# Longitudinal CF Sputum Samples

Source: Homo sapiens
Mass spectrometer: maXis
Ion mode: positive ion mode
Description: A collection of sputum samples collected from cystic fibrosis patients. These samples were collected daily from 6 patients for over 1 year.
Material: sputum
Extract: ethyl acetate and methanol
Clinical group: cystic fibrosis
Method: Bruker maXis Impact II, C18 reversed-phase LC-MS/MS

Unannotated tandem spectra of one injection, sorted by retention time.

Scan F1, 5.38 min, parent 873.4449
<m_z>873.4382 871.7670 871.4338 865.7564 842.7424 822.7435 786.6505 786.0313 785.4106 782.8069 777.9517 774.9086 736.8328 713.1403 711.0510 697.8793 673.8044 618.2819 592.3130 529.2396 504.2220 440.2860 436.2305 428.2285 383.2015 373.1931 345.1925 260.1036 231.0623 215.1351 203.0871 197.1265 187.1046 176.0969 175.0944 101.0778</m_z>
<relInt>11.7 100.0 48.7 7.1 9.0 8.6 7.5 8.0 6.8 7.5 8.3 8.2 7.4 6.8 7.7 7.5 7.0 7.2 7.7 7.0 9.2 8.2 7.5 7.0 6.7 27.6 21.5 34.7 8.5 19.6 16.3 7.2 10.8 7.4 12.7 8.1</relInt>

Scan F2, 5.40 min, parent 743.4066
<m_z>743.4055 741.7714 740.4144 733.6642 732.3901 728.6520 719.5631 712.9717 700.2231 686.8644 683.7294 630.3268 627.3394 615.6144 605.5616 526.9142 410.2526 403.1856 362.1048 354.1716 287.1726 286.1716 283.1307 283.0923 251.1566 242.1534 238.1328 230.1486 182.0864 136.0782 120.0840 90.0565</m_z>
<relInt>100.0 15.2 10.8 9.2 15.1 10.5 10.8 12.9 18.3 11.5 9.6 9.2 10.4 10.3 15.8 10.2 10.0 15.0 11.5 9.1 13.9 57.6 11.6 13.4 11.1 12.3 11.4 10.5 9.9 14.2 17.9 10.0</relInt>

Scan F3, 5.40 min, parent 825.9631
<m_z>825.9648 823.0949 822.2591 818.9731 780.8243 780.3711 779.3874 768.4182 767.9319 763.3492 761.8690 759.4811 744.4024 739.4145 738.9200 722.8121 695.4161 673.4038 666.2761 647.3823 646.3943 584.3329 548.3270 547.3164 519.2253 492.2264 434.2393 390.1722 370.0697 307.1493 306.1455 262.1191 242.1841 234.1228 129.1060 120.0845</m_z>
<relInt>100.0 6.8 10.6 9.3 7.7 14.1 21.0 12.2 7.6 7.9 7.4 33.1 6.8 29.2 15.8 9.7 7.5 9.0 7.1 12.0 25.8 7.6 13.2 36.4 17.1 7.1 48.4 26.5 7.6 7.8 22.9 17.4 8.5 13.1 13.5 7.2</relInt>

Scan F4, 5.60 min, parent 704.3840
<m_z>704.3873 701.6721 698.8773 690.5232 690.4310 677.8837 672.3473 650.9767 645.7496 632.8771 630.3047 616.5356 594.2222 590.8087 575.0503 568.7808 561.5219 499.6916 473.2299 466.2695 447.1794 427.1646 409.1831 398.2417 396.2128 339.2873 300.1966 279.2670 261.1583 217.1329 184.0753 183.1279 139.0741 129.1077 121.1047 120.0796</m_z>
<relInt>100.0 11.8 10.0 10.3 15.2 10.2 11.0 11.5 11.2 9.9 10.3 10.0 9.9 9.9 9.8 10.0 10.1 10.0 9.4 17.1 11.8 9.4 11.7 12.2 10.7 19.0 9.7 15.2 11.3 15.6 17.3 10.2 9.5 9.9 11.7 9.3</relInt>

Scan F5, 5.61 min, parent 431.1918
<m_z>431.1918 424.7144 421.2231 373.1989 364.1259 347.1379 329.1640 314.2140 307.1240 278.0127 276.9521 266.9838 262.1389 223.1547 215.1226 205.1071 202.1052 197.1231 184.1746 173.0418 131.0804 121.0978 102.0707 97.9928</m_z>
<relInt>100.0 6.3 9.3 6.3 8.1 5.6 7.4 5.8 6.3 6.2 9.1 6.1 6.2 7.5 7.2 5.5 7.0 5.7 10.6 5.8 9.7 8.2 10.9 9.9</relInt>

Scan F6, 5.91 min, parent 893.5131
<m_z>891.4702 891.2823 885.9720 868.5292 853.1123 849.9518 849.4561 848.8168 811.5131 801.4971 792.4280 763.4907 743.0349 705.4366 698.4191 681.4145 678.3942 641.3702 640.3846 635.8434 631.5664 605.5266 585.3222 583.3388 471.2685 470.7575 470.2670 428.2489 299.2049 286.1752 267.1208 230.1581 229.1543 220.1573 183.1479 102.0572</m_z>
<relInt>6.3 7.3 7.4 9.8 7.6 8.3 10.0 7.4 11.5 6.0 6.8 6.2 7.8 5.8 9.9 5.8 5.8 10.7 6.8 9.9 11.2 6.3 10.0 10.5 6.4 9.6 9.6 10.7 6.3 6.7 6.6 14.3 100.0 5.8 8.0 8.4</relInt>

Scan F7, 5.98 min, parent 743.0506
<m_z>740.9921 724.0219 691.5930 669.3569 649.7681 605.8002 604.8035 603.5344 569.7718 569.2877 536.2545 534.7786 533.7524 528.2768 527.7777 470.7498 462.2061 461.2436 438.2057 437.1882 384.1860 368.1527 327.1477 298.1629 291.1404 275.1372 259.0954 252.9844 244.1125 202.0839 201.0859 184.0741 183.1124 161.0945 102.0634 86.1084</m_z>
<relInt>9.1 8.8 12.4 9.1 9.0 8.9 11.2 25.3 12.5 13.9 11.1 10.5 9.6 13.2 9.1 16.8 8.6 8.8 12.2 100.0 9.4 10.2 22.7 10.2 11.0 9.8 17.2 8.9 8.7 11.5 10.1 27.1 16.2 21.7 11.0 9.2</relInt>

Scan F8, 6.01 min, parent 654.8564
<m_z>650.8478 616.8394 608.3221 576.3434 575.3367 560.2805 545.3196 526.2678 462.2498 461.2570 452.7424 451.7278 448.1877 447.1804 438.1954 437.1949 417.2529 344.2015 343.1989 301.1438 284.1246 276.1323 247.1472 232.1599 225.1195 219.1141 215.1389 191.1192 188.1502 187.1440 136.0765 120.0834 101.0741 84.0484</m_z>
<relInt>6.2 8.7 6.2 15.2 34.7 9.5 7.4 6.6 10.0 8.7 6.9 12.2 11.4 8.5 9.0 22.3 8.2 6.3 41.6 6.4 11.4 14.9 11.6 7.4 6.6 6.3 42.9 12.2 9.3 100.0 10.2 64.0 30.2 7.0</relInt>

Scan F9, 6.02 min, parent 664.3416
<m_z>664.3428 638.3754 621.3021 615.0594 607.0625 604.0844 592.6680 588.2811 587.7376 577.3298 571.9103 567.9581 537.3266 518.0327 491.2282 473.3388 466.2589 439.2080 438.2030 437.1921 371.2082 343.2074 307.1207 284.1361 282.2831 276.1395 242.1447 232.1620 216.1436 189.0790 187.1828 187.1454 170.0693 159.0944 142.1262 141.0782</m_z>
<relInt>18.3 8.5 10.5 8.8 9.7 15.4 8.8 8.8 12.7 10.3 8.6 11.7 9.4 10.8 10.2 8.7 8.4 9.0 23.2 100.0 10.3 9.3 8.4 9.0 10.1 9.4 11.0 12.4 12.4 11.9 9.7 57.0 11.7 11.4 10.7 8.7</relInt>

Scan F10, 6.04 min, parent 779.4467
<m_z>777.6121 773.4398 735.9479 729.8409 719.4167 701.7465 701.4073 691.9099 658.7057 637.8530 606.3259 581.8171 581.3312 580.9899 514.7885 474.7722 466.2614 438.1940 437.1925 424.7386 415.2112 414.2455 367.2027 367.1728 363.1642 361.2667 346.1803 298.1118 259.0952 245.1362 235.1097 234.1088 217.1233 216.0968 131.0823 120.0851</m_z>
<relInt>11.7 10.9 9.8 15.7 11.4 10.3 12.9 12.4 17.7 11.0 24.3 11.6 14.3 9.4 11.8 13.7 8.8 20.4 100.0 8.9 15.9 16.8 9.7 16.7 8.9 13.0 15.3 10.2 12.6 10.6 8.8 19.3 9.3 9.3 10.0 9.6</relInt>

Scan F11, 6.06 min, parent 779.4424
<m_z>777.0453 774.4369 771.4063 742.9315 701.7350 694.4109 680.9051 678.6041 666.6981 664.3448 662.7844 639.5604 638.3683 632.3625 600.3434 591.5596 576.3328 562.3147 517.3017 471.2777 461.2704 454.1660 438.1895 437.1893 433.2000 417.2299 416.7303 415.2094 397.2203 367.1720 365.2017 343.1888 234.1059 217.1366 187.1440 86.0997</m_z>
<relInt>7.8 7.3 9.0 7.5 10.0 10.3 8.2 8.4 8.3 9.2 8.2 8.1 8.7 7.3 9.9 8.4 8.0 7.6 8.4 7.7 15.1 9.7 34.4 100.0 8.2 8.5 8.9 17.1 7.3 25.4 11.6 7.9 36.1 14.5 8.2 7.9</relInt>

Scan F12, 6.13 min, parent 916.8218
<m_z>914.4684 913.4962 870.0912 867.1346 866.4647 847.4832 833.9623 817.6993 817.3455 782.9131 760.6163 739.9144 738.3469 726.3871 715.0054 687.3744 680.4008 669.8470 656.5470 538.5508 526.7839 445.2529 437.1825 413.2008 374.2250 364.2094 343.1985 337.2657 249.1265 244.1354 243.1351 216.1325 187.1432 136.0861 135.1165 131.1084</m_z>
<relInt>33.5 55.5 36.5 46.4 57.8 59.3 53.6 34.2 33.1 44.5 34.6 85.9 33.1 64.6 44.5 38.8 53.6 33.5 41.8 43.0 53.6 38.4 52.1 36.9 37.3 44.5 47.5 46.0 77.6 50.9 100.0 33.1 54.7 35.4 37.3 33.8</relInt>

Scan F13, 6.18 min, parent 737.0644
<m_z>734.5786 726.3983 725.9030 669.8488 669.3752 646.3146 645.3264 631.3779 605.3282 596.3260 595.8170 556.2768 519.2918 518.7767 518.3043 516.2759 437.1979 419.2316 406.1966 403.1853 399.2264 386.1645 379.1866 356.1901 348.1880 332.1499 314.1434 277.1517 249.1603 243.1309 243.1065 198.0941 184.0751 161.0951 136.0781 86.1021</m_z>
<relInt>20.9 30.2 24.3 26.4 32.6 22.6 34.4 18.4 25.3 17.8 33.6 25.3 19.2 22.4 46.3 18.9 19.6 21.9 20.1 28.1 17.2 22.3 17.5 18.0 20.1 23.1 23.5 100.0 55.9 21.1 45.9 21.9 21.4 17.1 72.9 17.9</relInt>

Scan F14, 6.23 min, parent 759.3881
<m_z>757.5851 753.6439 749.1414 709.8434 705.8502 705.5942 705.3425 701.6187 649.0021 592.5783 577.5123 520.5117 512.2093 414.1670 395.1737 344.1926 343.1924 339.2909 284.1262 283.1252 215.1377 204.1096 188.1455 187.1462 185.0741 184.0734 136.1137 136.0779 132.9913 101.0713 86.0991</m_z>
<relInt>17.0 13.8 13.3 14.6 12.4 19.7 38.1 13.4 13.6 13.3 11.3 13.3 13.2 16.5 12.1 26.3 84.1 13.2 16.1 21.8 82.4 11.6 16.3 100.0 18.8 81.4 22.5 48.3 10.9 15.0 20.7</relInt>

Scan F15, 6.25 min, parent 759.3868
<m_z>753.4040 749.3913 719.8237 705.8403 705.3391 704.8257 701.5858 701.0995 678.8015 668.7374 661.0102 657.3896 651.3663 625.6949 617.6003 601.6208 578.5170 577.5148 576.7756 470.7794 455.1788 414.1806 396.1666 343.1989 325.1851 297.1112 283.1290 267.1086 215.1416 201.1282 187.1463 184.0748 137.0630 136.0790 120.0791 101.0746</m_z>
<relInt>10.7 12.7 10.8 16.1 11.9 9.4 9.6 9.1 9.7 9.0 9.2 10.2 10.7 8.9 9.5 10.1 11.9 27.2 10.6 9.7 11.1 14.2 12.2 32.9 13.5 15.5 23.8 13.4 30.7 11.3 100.0 59.5 11.2 38.7 9.0 53.6</relInt>

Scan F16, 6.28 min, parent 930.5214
<m_z>928.5328 927.8854 926.5102 925.4706 911.2114 877.3212 872.8682 872.4697 827.6318 772.5111 766.9665 741.8527 668.3264 655.5767 606.5511 575.2962 573.2490 559.8105 512.2739 494.3349 493.2867 471.2509 460.3226 441.2790 398.9660 359.1829 358.1739 341.1451 337.2695 333.9306 292.1008 267.1285 253.1078 212.1146 184.0768 129.0969</m_z>
<relInt>4.4 4.7 4.6 5.2 5.9 4.7 6.0 4.2 7.0 5.0 5.8 4.5 4.8 4.9 4.9 5.4 4.6 6.3 4.5 8.7 5.8 8.3 6.3 9.3 4.5 10.0 100.0 6.8 4.5 5.7 4.5 5.5 6.6 6.8 4.2 4.2</relInt>

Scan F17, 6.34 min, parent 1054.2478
<m_z>1054.2441 472.2591 471.2555 360.1747 359.1721 358.1706 341.1437</m_z>
<relInt>17.2 3.0 9.3 3.3 15.9 100.0 4.1</relInt>

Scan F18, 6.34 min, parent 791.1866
<m_z>607.5519 606.5505 605.5486 603.5311 358.1685 352.2864 341.1405 184.0757</m_z>
<relInt>10.2 45.3 100.0 10.0 6.7 3.1 5.1 8.2</relInt>

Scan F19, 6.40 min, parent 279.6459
<m_z>246.9850 240.1183 234.9876 216.9782 213.9584 201.9599 201.0089 193.0335 190.9629 188.9226 184.0704 182.9769 181.0272 180.9541 175.0255 174.9886 173.0466 172.9504 167.0263 165.0107 154.9435 146.9944 139.0311 136.9324 135.9243 133.0683 125.0023 123.0805 118.9230 109.1031 104.1089 98.9872 95.0577 93.0725 91.0594 86.0999</m_z>
<relInt>16.3 16.1 13.8 59.3 27.2 11.1 11.8 11.6 66.8 16.7 39.5 10.4 12.5 12.7 13.9 10.5 12.6 28.7 21.2 16.1 26.2 17.6 11.1 24.4 13.3 21.5 100.0 12.6 27.4 10.4 43.5 20.4 11.0 17.8 22.2 26.6</relInt>

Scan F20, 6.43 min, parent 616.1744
<m_z>616.1766 614.1818 559.1620 558.1650 557.1617 556.1664 555.1682 543.1484 448.2736 440.9506 361.2133 343.1027 329.1626 328.2302 322.3145 314.0215 291.1941 283.2899 265.2664 264.2679 215.1355 186.0756 168.0610 139.0618 138.0574 137.0597 126.0568 108.0429 93.0698</m_z>
<relInt>100.0 4.2 2.8 12.4 30.6 0.9 3.8 2.2 1.1 1.2 1.0 1.1 1.2 1.0 1.0 1.0 0.9 1.1 1.2 1.7 1.3 1.5 1.7 0.9 5.8 1.0 1.3 1.0 1.2</relInt>

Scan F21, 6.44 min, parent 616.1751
<m_z>616.1738 614.1766 559.1679 558.1624 557.1614 555.1691 498.1505 264.2686 138.0554</m_z>
<relInt>100.0 7.1 4.1 15.0 41.2 3.4 1.8 2.9 4.2</relInt>

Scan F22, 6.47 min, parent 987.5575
<m_z>987.5490 985.4510 952.4283 925.5307 916.4127 854.9784 716.5344 585.3195 526.2883 520.3263 502.2998 472.2530 471.2455 359.1743 358.3834 358.1704 341.1539 147.0787</m_z>
<relInt>6.4 3.1 3.4 3.5 5.1 3.1 3.2 3.9 4.0 3.2 4.4 3.6 17.4 14.6 4.1 100.0 5.5 5.6</relInt>

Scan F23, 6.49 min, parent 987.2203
<m_z>987.2108 958.5495 935.5813 807.9737 758.1135 599.1283 584.3405 514.2751 502.3029 471.2544 359.1719 358.1706 341.1593 212.1017</m_z>
<relInt>5.3 4.4 3.7 3.1 3.4 3.6 3.2 3.7 3.2 11.3 7.1 100.0 6.4 3.4</relInt>

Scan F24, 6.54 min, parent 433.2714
<m_z>389.2700 388.2774 387.2662 370.2433 295.2054 285.2450 285.2159 284.2429 283.2198 282.2900 267.2149 262.0537 258.1096 247.0720 243.0187 241.1987 238.2502 228.9831 227.2579 226.2548 195.9717 190.9657 162.0251 149.0971 147.0474 134.0703 132.0500 123.0866 116.0547 116.0201 115.0436 113.0461 101.0469 97.1067 97.0700 95.0886</m_z>
<relInt>3.4 4.9 16.3 7.7 4.2 24.0 5.6 100.0 3.5 4.8 6.9 3.9 3.7 3.4 3.4 26.5 7.8 4.2 8.5 15.5 3.6 5.3 13.1 4.0 3.5 3.4 3.5 3.3 8.1 24.3 4.2 6.4 6.7 12.4 3.5 4.1</relInt>

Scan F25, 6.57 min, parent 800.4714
<m_z>301.2898 300.2862 283.2795 282.2782 184.0740</m_z>
<relInt>4.2 15.8 20.3 100.0 4.2</relInt>

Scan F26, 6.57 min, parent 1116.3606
<m_z>1113.5253 1112.5199 1111.5109 634.1863 618.1750 617.1790 616.1757 615.1727 518.3259 496.3348</m_z>
<relInt>6.7 16.9 6.9 4.6 10.1 45.2 100.0 4.6 5.3 3.3</relInt>

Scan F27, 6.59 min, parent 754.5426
<m_z>754.5413 719.0118 643.3833 616.1703 613.5428 609.4537 608.4559 563.4268 496.3550 495.3518 488.3558 487.3238 468.3576 467.3549 450.3265 383.2736 382.2684 373.2793 363.2852 361.2654 339.2900 337.2723 333.3126 322.2776 313.2680 268.2240 261.1988 260.1949 228.1342 200.1401 187.1561 184.0728 147.1164 129.1024 129.0628 86.0996</m_z>
<relInt>100.0 1.3 1.2 1.5 2.0 1.4 1.3 1.6 1.5 19.4 1.4 2.6 2.1 14.0 1.5 9.0 39.4 3.9 2.4 1.5 4.9 2.2 1.4 1.4 1.5 10.2 3.5 9.9 1.7 3.8 1.3 4.8 4.2 2.3 1.4 3.0</relInt>

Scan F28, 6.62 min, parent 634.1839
<m_z>634.1776 632.1832 618.1702 617.1771 616.1761 615.1843 599.1723 589.7798 568.3377 562.3660 557.1559 516.2322 499.1348 449.2532 437.7472 366.9643 366.1324 357.0935 351.1721 335.2244 320.2111 317.2025 316.1485 315.2671 297.1431 280.9989 280.9071 277.9407 272.8980 269.9510 264.2682 244.9088 243.1354 168.0617 163.0678 162.0894</m_z>
<relInt>5.1 4.0 15.3 45.7 100.0 4.6 4.5 5.4 5.3 5.6 10.0 4.8 4.9 5.0 5.2 6.1 6.6 5.5 5.1 4.0 4.6 5.6 4.5 5.5 4.0 4.4 7.3 4.1 5.2 5.9 5.1 7.1 5.6 9.8 6.8 4.8</relInt>

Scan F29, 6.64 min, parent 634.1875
<m_z>618.1719 617.1805 616.1697 615.2930 615.1713 614.1757 589.3132 559.1752 558.1658 557.1585 536.9705 500.3527 484.2215 475.2209 431.1854 429.7442 415.2090 387.2387 361.1356 358.2281 346.8680 320.2292 295.9108 291.2620 274.0935 264.2701 246.9888 240.9237 237.1256 186.0765 162.0954 123.1176 110.0763 93.0724 86.1074 85.0316</m_z>
<relInt>8.6 43.8 100.0 4.8 7.7 11.0 4.4 5.1 11.3 8.0 5.8 4.8 4.6 5.3 6.6 5.6 4.8 4.9 4.8 6.1 5.5 5.1 4.9 4.8 5.9 8.0 5.5 5.2 4.6 5.2 4.6 4.4 9.4 5.1 6.5 6.9</relInt>

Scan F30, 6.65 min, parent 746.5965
<m_z>744.5916 743.5991 742.5380 734.8990 690.1197 625.1660 609.6674 607.5721 606.5623 605.5453 604.5422 603.5310 595.8035 564.5416 528.7838 497.7291 495.3034 482.3266 480.2523 476.1833 471.2556 455.0461 441.2117 385.2735 366.1390 359.1629 308.2941 307.1101 278.9164 265.2462 203.1066 185.0723 184.0761 175.1189 111.1167 86.0980</m_z>
<relInt>28.3 10.8 8.5 10.0 10.0 11.2 11.3 8.5 26.0 100.0 13.0 30.2 8.5 10.7 11.8 8.8 9.7 14.3 10.0 9.4 8.7 8.6 8.5 9.6 10.7 11.7 10.3 9.8 8.3 14.0 9.0 14.6 74.5 9.4 9.2 8.8</relInt>

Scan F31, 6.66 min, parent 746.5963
<m_z>746.6010 744.5944 727.2405 671.8878 671.3733 639.0073 633.1847 608.5480 607.5513 607.4796 606.5485 605.5450 604.5400 603.5273 558.3140 539.1739 498.2453 492.2361 478.7551 468.0107 459.2372 448.3512 423.0359 419.0768 412.2601 401.1978 396.2652 385.2798 379.2227 359.1802 225.0999 202.1208 185.0752 184.0727 111.1251 86.1000</m_z>
<relInt>28.3 10.1 5.6 6.7 5.1 6.5 5.6 6.0 8.5 7.1 21.8 38.0 11.2 41.1 10.1 5.3 5.6 9.9 7.1 7.1 5.7 5.5 5.6 5.4 5.9 5.0 6.6 9.1 7.0 8.1 5.7 6.6 14.3 100.0 7.8 5.8</relInt>

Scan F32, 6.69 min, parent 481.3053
<m_z>452.6963 421.7609 341.2942 340.2973 339.2880 308.2971 266.2535 260.1402 254.1086 247.2415 227.1135 209.0740 207.1135 196.0669 184.0777 177.1706 176.0774 163.1487 163.0729 157.1287 157.0972 153.1217 151.1505 150.1403 135.1218 125.1340 122.1098 121.1063 111.1158 110.1082 109.1254 109.1051 97.1077 95.0934 94.0771 81.0730</m_z>
<relInt>5.2 4.9 6.1 17.2 100.0 18.5 5.0 8.4 6.5 16.7 8.3 4.9 5.6 5.4 7.2 6.8 5.3 4.9 8.1 6.5 6.8 5.9 6.7 6.6 13.4 6.1 7.0 11.0 8.8 7.0 6.9 4.8 5.2 12.9 4.9 7.8</relInt>

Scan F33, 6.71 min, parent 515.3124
<m_z>515.3109 485.7783 478.3256 478.2540 467.2042 460.2483 459.2473 313.2754 146.9827 104.1102</m_z>
<relInt>12.8 7.1 9.3 3.5 3.6 9.4 100.0 9.9 7.4 36.5</relInt>

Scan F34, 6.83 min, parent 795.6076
<m_z>653.5447 607.5494 606.5513 605.5618 339.2840 185.0753 184.0726</m_z>
<relInt>3.4 10.7 13.5 3.5 6.1 4.8 100.0</relInt>

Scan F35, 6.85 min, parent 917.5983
<m_z>504.3370 483.3664 482.3585 482.2586 481.3112 480.3073 463.2975 462.2950 439.3013 438.2957 420.2762 419.2507 395.2529 340.2935 339.2881 308.2987 284.2945 104.1106</m_z>
<relInt>3.4 11.9 89.2 5.0 22.0 100.0 4.2 21.7 12.2 42.9 4.8 6.5 3.7 13.9 46.3 4.3 5.1 3.8</relInt>

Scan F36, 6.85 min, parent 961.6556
<m_z>524.3524 524.2682 523.3578 522.3549 504.3417 483.3607 482.3605 481.3119 480.3078 462.2943 438.2957 340.2938 339.2912 184.0736 104.1095</m_z>
<relInt>10.0 5.0 26.2 100.0 7.9 16.0 47.9 6.0 25.7 5.8 5.9 3.3 12.3 10.5 10.7</relInt>

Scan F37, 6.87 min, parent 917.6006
<m_z>868.5304 853.5096 852.4470 820.7575 791.4456 655.5557 643.2983 560.7918 546.3396 545.3476 544.3356 522.3538 502.3200 485.2571 483.3675 482.3583 482.2560 481.3411 481.3102 480.3390 462.2997 460.2741 439.3146 438.2950 421.2061 361.1439 358.1722 339.2900 330.9515 329.2403 308.2896 285.1487 159.0928 120.0845 105.1142 104.1116</m_z>
<relInt>3.9 4.0 3.7 4.3 5.3 4.4 3.7 3.9 8.7 10.8 19.9 20.0 4.2 6.2 8.9 77.8 18.5 11.4 9.2 100.0 6.2 3.7 4.8 21.1 4.3 3.8 6.4 15.5 4.1 3.4 4.6 4.6 4.7 4.0 3.5 4.0</relInt>

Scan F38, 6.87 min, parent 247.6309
<m_z>230.9954 213.9756 194.1255 193.1237 190.9653 175.9805 175.9534 173.0677 154.9315 151.1122 150.9423 145.0587 137.0634 134.0618 134.0112 119.0884 118.9210 109.0673</m_z>
<relInt>9.7 5.3 18.4 100.0 19.5 8.7 7.5 6.8 8.0 17.9 6.7 7.2 21.2 9.5 8.7 7.8 6.6 11.2</relInt>

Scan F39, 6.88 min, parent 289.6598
<m_z>281.1476 261.1005 260.1220 258.0365 256.0105 246.9930 240.1005 237.9860 228.9739 226.0900 226.0130 216.9781 215.9693 214.9345 210.9673 209.0386 198.9703 192.9568 185.0749 184.1152 184.0736 180.9854 180.9585 176.9770 162.9510 153.0011 149.0134 137.0955 136.9307 123.0781 118.9192 116.9944 113.0791 112.9940 104.1116 95.0889</m_z>
<relInt>9.8 7.4 7.1 9.2 11.6 7.7 16.7 9.5 16.7 7.2 6.9 8.9 7.8 16.1 10.2 7.4 15.2 13.9 10.1 8.0 100.0 7.6 11.8 19.6 7.6 8.7 24.6 7.0 11.5 9.2 9.4 7.1 8.1 23.1 12.1 8.9</relInt>

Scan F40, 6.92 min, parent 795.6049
<m_z>795.6077 611.5519 608.5592 607.5590 606.5532 605.5366 353.2942 339.2885 312.1692 187.1488 185.0750 184.0737 125.1371 104.1086 96.0939 95.0898</m_z>
<relInt>4.0 3.2 4.8 16.0 24.3 7.0 5.4 5.1 3.4 3.0 9.5 100.0 3.4 3.1 3.5 3.2</relInt>
